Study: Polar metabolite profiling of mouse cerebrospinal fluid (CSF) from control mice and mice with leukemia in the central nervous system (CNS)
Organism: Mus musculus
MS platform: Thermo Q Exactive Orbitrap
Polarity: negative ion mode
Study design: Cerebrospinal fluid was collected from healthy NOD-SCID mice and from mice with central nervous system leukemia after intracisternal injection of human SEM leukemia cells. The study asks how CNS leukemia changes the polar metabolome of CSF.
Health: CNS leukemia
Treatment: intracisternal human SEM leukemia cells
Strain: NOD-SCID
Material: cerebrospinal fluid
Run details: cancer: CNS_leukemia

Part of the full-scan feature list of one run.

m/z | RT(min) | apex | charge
319.993 | 12.25 | 4.3e5 | -
231.015 | 12.28 | 3.0e6 | -
98.967 | 12.28 | 2.0e6 | -
362.994 | 12.28 | 1.5e6 | 1
379.033 | 12.28 | 1.2e6 | -
367.053 | 12.28 | 5.4e5 | -
257.982 | 12.28 | 4.9e5 | -
153.990 | 12.31 | 7.5e5 | -
244.046 | 12.33 | 1.5e6 | 1
449.058 | 12.33 | 1.5e6 | 1
366.069 | 12.33 | 7.8e5 | 1
404.028 | 12.33 | 5.9e5 | -
335.027 | 12.33 | 5.7e5 | -
316.032 | 12.33 | 4.3e5 | -
205.036 | 12.36 | 1.0e6 | -
310.989 | 12.39 | 1.7e6 | 1
431.048 | 12.39 | 5.3e5 | 1
388.967 | 12.39 | 4.9e5 | -
164.028 | 12.39 | 4.3e5 | -
270.011 | 12.41 | 9.8e5 | -
90.971 | 12.41 | 5.7e5 | -
119.035 | 12.41 | 4.8e5 | -
309.993 | 12.41 | 4.5e5 | -
249.025 | 12.44 | 2.3e6 | -
215.020 | 12.44 | 1.9e6 | -
154.003 | 12.44 | 7.0e5 | -
313.020 | 12.44 | 6.0e5 | -
320.035 | 12.44 | 5.8e5 | -
315.036 | 12.44 | 5.6e5 | -
210.973 | 12.44 | 4.7e5 | -
362.074 | 12.47 | 3.5e6 | 1
313.004 | 12.47 | 2.4e6 | 1
453.089 | 12.47 | 1.1e6 | -
237.025 | 12.47 | 1.1e6 | -
289.029 | 12.47 | 7.9e5 | 1
321.047 | 12.47 | 6.8e5 | -
197.995 | 12.47 | 6.5e5 | -
197.009 | 12.47 | 6.0e5 | -
312.008 | 12.47 | 5.3e5 | -
497.058 | 12.47 | 4.9e5 | 1
160.062 | 12.47 | 4.8e5 | -
390.069 | 12.49 | 1.8e6 | 1
393.068 | 12.49 | 5.3e5 | -
135.036 | 12.49 | 5.0e5 | -
130.051 | 12.49 | 4.3e5 | -
257.982 | 12.51 | 2.9e6 | -
426.938 | 12.51 | 1.5e6 | 1
362.994 | 12.51 | 1.3e6 | 1
259.985 | 12.51 | 1.0e6 | -
350.976 | 12.51 | 7.7e5 | -
276.988 | 12.51 | 5.9e5 | -
350.042 | 12.51 | 5.4e5 | -
421.063 | 12.52 | 8.6e5 | 1
377.073 | 12.52 | 4.3e5 | -
432.127 | 12.55 | 1.2e6 | 1
239.020 | 12.55 | 6.6e5 | -
206.031 | 12.55 | 4.6e5 | -
382.064 | 12.57 | 6.5e5 | 1
135.025 | 12.57 | 5.4e5 | -
333.047 | 12.59 | 6.7e5 | -
335.063 | 12.60 | 3.7e6 | 1
197.978 | 12.60 | 1.1e6 | -
375.058 | 12.60 | 7.0e5 | -
201.041 | 12.60 | 5.2e5 | -
108.004 | 12.63 | 2.3e6 | -
153.991 | 12.63 | 8.2e5 | -
372.972 | 12.63 | 6.3e5 | -
273.062 | 12.63 | 5.6e5 | -
213.004 | 12.63 | 5.6e5 | -
433.063 | 12.63 | 5.1e5 | -
377.037 | 12.63 | 4.7e5 | -
247.010 | 12.63 | 4.5e5 | -
125.007 | 12.66 | 1.1e6 | -
125.995 | 12.66 | 6.0e5 | -
300.037 | 12.66 | 5.0e5 | -
177.004 | 12.66 | 5.0e5 | -
330.047 | 12.68 | 3.0e6 | 1
291.036 | 12.68 | 1.5e6 | 1
136.994 | 12.68 | 1.5e6 | -
154.966 | 12.68 | 1.2e6 | -
197.996 | 12.68 | 9.3e5 | -
410.095 | 12.68 | 7.7e5 | 1
352.053 | 12.68 | 7.4e5 | -
137.036 | 12.68 | 6.1e5 | -
423.079 | 12.68 | 5.0e5 | -
135.986 | 12.68 | 4.8e5 | -
174.077 | 12.68 | 4.4e5 | -
345.047 | 12.70 | 6.0e5 | 1
319.031 | 12.71 | 5.3e6 | -
360.004 | 12.71 | 2.3e6 | 1
213.982 | 12.71 | 1.8e6 | -
458.903 | 12.71 | 1.1e6 | -
197.979 | 12.71 | 9.6e5 | -
229.959 | 12.71 | 7.9e5 | -
154.996 | 12.71 | 7.0e5 | -
403.053 | 12.71 | 6.7e5 | -
460.901 | 12.71 | 6.5e5 | -
287.041 | 12.71 | 6.2e5 | -
151.994 | 12.71 | 5.7e5 | -
278.052 | 12.71 | 4.9e5 | -
462.061 | 12.71 | 4.7e5 | -
124.040 | 12.74 | 1.8e6 | -
154.005 | 12.74 | 7.0e5 | -
419.048 | 12.74 | 4.9e5 | -
339.057 | 12.74 | 4.3e5 | -
461.058 | 12.76 | 2.2e6 | -
304.032 | 12.76 | 1.5e6 | 1
387.058 | 12.76 | 1.5e6 | 1
130.999 | 12.76 | 1.4e6 | -
201.004 | 12.76 | 1.2e6 | -
301.021 | 12.76 | 1.1e6 | -
141.019 | 12.76 | 1.0e6 | -
317.052 | 12.76 | 8.5e5 | -
357.047 | 12.76 | 5.0e5 | -
260.041 | 12.76 | 4.5e5 | -
148.062 | 12.76 | 4.4e5 | -
351.057 | 12.76 | 4.4e5 | -
289.020 | 12.78 | 1.0e6 | -
362.993 | 12.79 | 1.7e6 | 1
297.026 | 12.79 | 1.2e6 | -
270.992 | 12.79 | 1.1e6 | 1
257.982 | 12.79 | 9.3e5 | -
426.938 | 12.79 | 8.4e5 | -
372.058 | 12.79 | 7.8e5 | -
257.031 | 12.79 | 7.2e5 | -
297.883 | 12.79 | 4.5e5 | -
295.886 | 12.79 | 4.3e5 | -
349.042 | 12.81 | 2.8e6 | -
219.015 | 12.82 | 4.4e6 | 1
153.990 | 12.82 | 5.1e5 | -
117.019 | 12.87 | 3.8e6 | 1
135.025 | 12.87 | 4.4e5 | -
265.020 | 12.89 | 6.0e5 | -
331.031 | 12.90 | 1.9e6 | -
221.031 | 12.90 | 6.0e5 | -
96.970 | 12.92 | 5.0e6 | -
261.025 | 12.95 | 1.5e6 | 1
144.997 | 12.95 | 4.6e5 | -
278.981 | 12.95 | 4.4e5 | -
362.994 | 13.01 | 1.7e6 | 1
275.013 | 13.01 | 1.2e6 | 1
426.938 | 13.01 | 1.2e6 | 1
259.010 | 13.01 | 8.2e5 | -
512.956 | 13.01 | 7.1e5 | 1
134.994 | 13.01 | 4.7e5 | -
135.025 | 13.01 | 4.4e5 | -
256.955 | 13.03 | 5.8e5 | -
216.015 | 13.03 | 5.7e5 | -
116.979 | 13.03 | 5.1e5 | -
112.988 | 13.03 | 4.4e5 | -
237.008 | 13.06 | 8.9e5 | -
204.034 | 13.06 | 6.8e5 | -
248.024 | 13.11 | 1.0e6 | -
235.010 | 13.17 | 3.7e6 | 1
353.037 | 13.17 | 7.6e5 | 1
320.063 | 13.17 | 5.3e5 | 1
271.010 | 13.19 | 1.7e6 | 1
361.042 | 13.21 | 2.7e6 | 1
243.015 | 13.22 | 5.6e5 | -
239.020 | 13.25 | 2.7e6 | 1
219.015 | 13.25 | 1.1e6 | 1
145.098 | 13.25 | 9.5e5 | -
197.009 | 13.25 | 4.9e5 | -
372.058 | 13.28 | 8.7e5 | 1
321.047 | 13.28 | 6.1e5 | -
275.041 | 13.30 | 1.9e6 | 1
231.015 | 13.33 | 5.2e6 | 1
159.030 | 13.33 | 3.9e6 | 1
117.019 | 13.33 | 3.4e6 | -
88.004 | 13.33 | 2.3e6 | -
228.999 | 13.33 | 4.7e5 | -
163.113 | 13.33 | 4.5e5 | -
245.031 | 13.36 | 4.4e6 | 1
306.986 | 13.36 | 3.6e6 | 1
362.994 | 13.36 | 1.9e6 | 1
275.013 | 13.36 | 1.5e6 | 1
257.982 | 13.36 | 8.2e5 | -
345.047 | 13.36 | 7.3e5 | 1
204.999 | 13.38 | 1.4e6 | -
213.004 | 13.38 | 7.0e5 | -
348.030 | 13.41 | 1.8e6 | -
169.014 | 13.41 | 8.5e5 | -
187.025 | 13.41 | 5.1e5 | -
316.032 | 13.44 | 4.4e5 | 1
338.045 | 13.46 | 2.2e6 | 1
143.976 | 13.49 | 2.1e6 | -
289.021 | 13.51 | 5.4e6 | 1
341.052 | 13.54 | 9.6e5 | 1
198.004 | 13.55 | 2.5e6 | 1
265.020 | 13.55 | 1.3e6 | -
391.053 | 13.55 | 9.8e5 | -
394.063 | 13.55 | 5.1e5 | -
393.068 | 13.55 | 5.0e5 | -
303.036 | 13.57 | 1.2e6 | 1
364.992 | 13.59 | 9.2e5 | 1
426.938 | 13.59 | 7.5e5 | 1
257.982 | 13.59 | 4.7e5 | -
215.997 | 13.60 | 7.7e5 | -
405.080 | 13.63 | 7.7e5 | 1
259.046 | 13.63 | 4.5e5 | -
127.004 | 13.65 | 4.2e6 | -
173.105 | 13.65 | 2.7e6 | -
131.083 | 13.65 | 5.0e5 | -
320.063 | 13.70 | 1.2e6 | 1
183.113 | 13.71 | 2.5e6 | -
134.046 | 13.71 | 4.4e5 | -
123.902 | 13.71 | 4.3e5 | -
302.052 | 13.73 | 5.1e5 | -
287.005 | 13.73 | 1.3e6 | -
419.048 | 13.73 | 9.1e5 | -
140.983 | 13.82 | 6.8e5 | -
335.063 | 13.86 | 5.9e5 | 1
257.031 | 13.87 | 6.6e5 | -
283.010 | 13.90 | 6.2e5 | -
157.014 | 13.92 | 8.0e5 | -
96.977 | 13.92 | 5.5e5 | -
334.042 | 13.92 | 4.7e5 | -
437.058 | 13.92 | 4.6e5 | 1
231.015 | 13.95 | 1.2e6 | -
313.005 | 13.95 | 9.3e5 | -
257.982 | 13.98 | 6.6e5 | -
225.004 | 13.98 | 6.1e5 | -
218.031 | 14.01 | 6.9e5 | -
359.026 | 14.03 | 9.5e5 | -
255.015 | 14.03 | 8.1e5 | 1
95.980 | 14.06 | 7.1e5 | -
308.026 | 14.06 | 5.6e5 | -
306.986 | 14.09 | 4.5e6 | 1
362.994 | 14.09 | 1.8e6 | 1
257.982 | 14.09 | 1.6e6 | -
426.938 | 14.09 | 1.1e6 | 1
279.053 | 14.09 | 5.5e5 | -
351.038 | 14.09 | 5.4e5 | -
259.984 | 14.09 | 4.3e5 | -
133.014 | 14.19 | 1.1e6 | -
522.074 | 14.19 | 4.3e5 | -
273.025 | 14.22 | 1.5e6 | -
259.010 | 14.22 | 9.1e5 | 1
343.031 | 14.25 | 1.0e6 | -
360.058 | 14.33 | 1.3e6 | 1
370.042 | 14.33 | 6.0e5 | 1
228.999 | 14.33 | 5.7e5 | -
173.009 | 14.36 | 2.1e6 | 1
285.026 | 14.36 | 5.7e5 | -
317.016 | 14.41 | 7.5e5 | 1
197.009 | 14.41 | 7.3e5 | -
227.020 | 14.47 | 3.1e6 | 1
389.037 | 14.47 | 5.1e5 | 1
319.031 | 14.57 | 2.7e6 | 1
287.005 | 14.68 | 8.4e5 | 1
237.125 | 14.68 | 5.2e5 | -
299.005 | 14.71 | 1.7e6 | -
116.929 | 14.74 | 7.7e5 | -
271.010 | 14.76 | 1.6e6 | 1
114.933 | 14.76 | 5.1e5 | -
562.973 | 14.76 | 4.9e5 | 1
291.036 | 14.76 | 4.7e5 | 1
149.009 | 14.82 | 7.8e5 | -
321.002 | 14.84 | 8.9e5 | -
145.014 | 14.84 | 5.3e6 | -
88.004 | 14.87 | 1.9e6 | -
194.906 | 14.90 | 2.7e6 | -
117.019 | 14.90 | 2.5e6 | -
99.009 | 14.90 | 2.1e6 | -
245.039 | 14.90 | 1.6e6 | -
272.883 | 14.90 | 9.1e5 | -
228.999 | 15.01 | 7.4e5 | -
257.982 | 15.01 | 6.0e5 | -
88.004 | 15.03 | 1.7e6 | -
75.009 | 15.06 | 2.3e6 | -
127.004 | 15.12 | 1.2e6 | -
166.055 | 15.12 | 5.9e5 | -
313.020 | 15.14 | 5.8e5 | -
88.004 | 15.17 | 1.6e6 | -
381.988 | 15.19 | 1.1e6 | -
306.986 | 15.22 | 3.3e6 | 1
364.992 | 15.22 | 1.9e6 | -
257.982 | 15.22 | 1.1e6 | -
416.948 | 15.22 | 4.5e5 | -
362.994 | 15.25 | 3.1e6 | 1
275.013 | 15.25 | 2.1e6 | 1
426.938 | 15.25 | 2.0e6 | 1
335.026 | 15.28 | 1.1e6 | -
213.999 | 15.28 | 5.0e5 | -
254.982 | 15.36 | 1.3e6 | 1
304.998 | 15.36 | 5.3e5 | -
127.004 | 15.41 | 1.1e6 | -
106.023 | 15.41 | 8.5e5 | -
75.009 | 15.44 | 2.3e6 | -
426.938 | 15.46 | 1.8e6 | 1
362.994 | 15.47 | 3.3e6 | 1
275.013 | 15.47 | 2.4e6 | 1
257.982 | 15.47 | 7.5e5 | 1
333.019 | 15.47 | 4.8e5 | 1
306.986 | 15.54 | 4.4e6 | 1
257.982 | 15.54 | 1.2e6 | -
259.985 | 15.54 | 4.8e5 | -
378.989 | 15.57 | 1.4e6 | -
96.970 | 15.58 | 2.6e6 | -
99.009 | 15.60 | 1.8e6 | -
381.971 | 15.63 | 9.4e5 | -
412.955 | 15.66 | 8.0e5 | -
411.999 | 15.66 | 6.8e5 | 1
145.014 | 15.74 | 3.9e6 | -
96.970 | 15.74 | 2.8e6 | -
75.009 | 15.74 | 2.2e6 | 1
88.988 | 15.79 | 2.3e6 | -
444.949 | 15.79 | 1.8e6 | 1
245.954 | 15.79 | 5.5e5 | 1
271.010 | 15.79 | 4.3e5 | 1
147.030 | 15.82 | 5.0e6 | -
129.019 | 15.82 | 4.9e6 | -
88.004 | 15.82 | 1.9e6 | -
231.992 | 15.82 | 4.5e5 | -
184.992 | 15.85 | 1.0e6 | -
145.014 | 15.93 | 4.0e6 | -
141.002 | 15.93 | 3.6e6 | -
127.004 | 15.96 | 1.1e6 | -
214.984 | 16.06 | 6.6e5 | -
145.014 | 16.09 | 4.2e6 | -
426.938 | 16.09 | 8.4e5 | 1
121.041 | 16.09 | 6.4e5 | -
257.982 | 16.09 | 5.7e5 | -
75.009 | 16.12 | 2.4e6 | -
99.009 | 16.20 | 1.7e6 | -
241.036 | 16.20 | 5.0e5 | -
127.004 | 16.25 | 1.0e6 | -
147.030 | 16.28 | 4.5e6 | -
111.009 | 16.28 | 9.7e5 | -
145.014 | 16.36 | 4.3e6 | -
88.004 | 16.36 | 1.5e6 | -
109.041 | 16.36 | 9.0e5 | -
257.982 | 16.36 | 4.3e5 | -
94.993 | 16.44 | 5.5e5 | -
75.009 | 16.47 | 2.0e6 | 1
231.975 | 16.61 | 8.7e5 | -
145.014 | 16.63 | 3.6e6 | -
75.009 | 16.63 | 1.9e6 | -
88.004 | 16.69 | 1.4e6 | -
123.056 | 16.69 | 1.0e6 | -
137.036 | 16.74 | 4.9e5 | -
172.958 | 16.77 | 1.3e6 | -
100.986 | 16.77 | 9.8e5 | -
251.016 | 16.77 | 5.4e5 | 1
145.014 | 16.85 | 3.7e6 | -
88.988 | 16.85 | 1.9e6 | 1
127.004 | 16.85 | 8.2e5 | -
188.020 | 16.85 | 4.4e5 | -
96.970 | 16.88 | 2.4e6 | -
99.009 | 16.88 | 1.5e6 | -
144.975 | 16.88 | 5.8e5 | -
127.999 | 16.88 | 4.9e5 | -
137.036 | 16.91 | 4.9e5 | -
219.969 | 17.01 | 1.5e6 | -
416.948 | 17.01 | 1.0e6 | -
259.961 | 17.01 | 5.8e5 | -
122.025 | 17.01 | 4.8e5 | -
157.012 | 17.04 | 7.4e5 | -
82.975 | 17.04 | 4.3e5 | -
74.962 | 17.07 | 6.3e5 | -
137.036 | 17.07 | 4.3e5 | -
180.926 | 17.09 | 2.8e6 | -
162.953 | 17.09 | 1.3e6 | -
220.919 | 17.09 | 9.5e5 | -
162.966 | 17.09 | 9.0e5 | -
248.895 | 17.09 | 7.1e5 | -
458.827 | 17.11 | 8.1e5 | -
286.891 | 17.12 | 2.2e6 | -
228.923 | 17.12 | 1.4e6 | -
124.002 | 17.15 | 2.9e6 | -
162.953 | 17.15 | 1.3e6 | -
739.262 | 17.15 | 1.1e6 | -
182.923 | 17.15 | 9.3e5 | -
168.962 | 17.15 | 6.7e5 | -
498.819 | 17.15 | 6.0e5 | -
103.412 | 17.15 | 4.8e5 | -
188.930 | 17.15 | 4.8e5 | -
313.918 | 17.15 | 4.5e5 | -
96.988 | 17.17 | 4.0e6 | -
270.943 | 17.17 | 6.3e5 | -
101.989 | 17.17 | 6.0e5 | -
792.745 | 17.17 | 5.1e5 | -
579.812 | 17.20 | 4.9e6 | -
314.900 | 17.20 | 4.9e6 | -
335.900 | 17.20 | 4.8e6 | -
190.955 | 17.20 | 3.8e6 | -
256.927 | 17.20 | 3.1e6 | -
230.936 | 17.20 | 2.5e6 | -
348.888 | 17.20 | 2.1e6 | -
352.863 | 17.20 | 1.8e6 | -
392.855 | 17.20 | 1.7e6 | -
825.231 | 17.20 | 1.2e6 | -
335.398 | 17.20 | 9.0e5 | -
288.888 | 17.20 | 7.6e5 | -
84.991 | 17.20 | 7.5e5 | -
601.806 | 17.20 | 7.4e5 | -
82.975 | 17.20 | 7.2e5 | -
225.969 | 17.20 | 5.4e5 | -
79.865 | 17.20 | 4.5e5 | -
401.370 | 17.22 | 4.3e6 | -
